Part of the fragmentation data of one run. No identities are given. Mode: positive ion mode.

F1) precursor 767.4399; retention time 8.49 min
102.1276 25
685.4365 100
686.4396 38
687.4398 9

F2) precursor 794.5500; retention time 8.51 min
130.1575 8
132.1004 25
132.1369 17
196.9931 7
495.2650 45
496.2703 9
551.3274 76
552.3325 23
607.3903 100
608.3951 38
609.3964 9
663.4520 84
664.4563 28
665.4550 12

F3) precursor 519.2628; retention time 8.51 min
107.9641 3
137.0554 3
175.0328 3
176.0668 9
195.0997 5
197.0773 5
343.2223 3
351.1743 3
517.3711 6
519.2599 100

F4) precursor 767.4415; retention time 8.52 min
102.1273 27
103.1319 4
685.4366 100
686.4393 39
687.4459 5

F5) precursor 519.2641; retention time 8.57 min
176.0650 12
192.0272 3
235.1299 3
237.1067 5
517.3821 6
519.2621 100

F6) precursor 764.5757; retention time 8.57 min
101.0741 5
102.1278 55
103.1315 6
104.9906 5
176.0614 4
685.4390 100
686.4399 22
687.4501 6

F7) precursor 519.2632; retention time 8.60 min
123.0414 3
176.0668 12
177.0136 3
253.1358 3
277.1380 4
319.1906 3
517.2682 4
517.3808 8
519.2617 100

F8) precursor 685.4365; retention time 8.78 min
685.4361 100

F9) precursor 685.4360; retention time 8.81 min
685.4357 100

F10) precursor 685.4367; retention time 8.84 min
685.4368 100

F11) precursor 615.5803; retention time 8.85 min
107.9680 4
123.0418 3
161.0185 3
179.0665 3
181.0829 3
205.0915 3
237.1067 4
548.9019 4
613.3390 4
613.5539 6
615.5825 100

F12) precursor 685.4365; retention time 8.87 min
685.4359 100

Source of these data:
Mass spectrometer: impact HD
Extract: methanol-water (1:1)
Material: culture medium
Time: 48 h
Run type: medium control
Setting: anaerobic
Medium: diluted BHI
Treatment: reference chemical compound mix
Title: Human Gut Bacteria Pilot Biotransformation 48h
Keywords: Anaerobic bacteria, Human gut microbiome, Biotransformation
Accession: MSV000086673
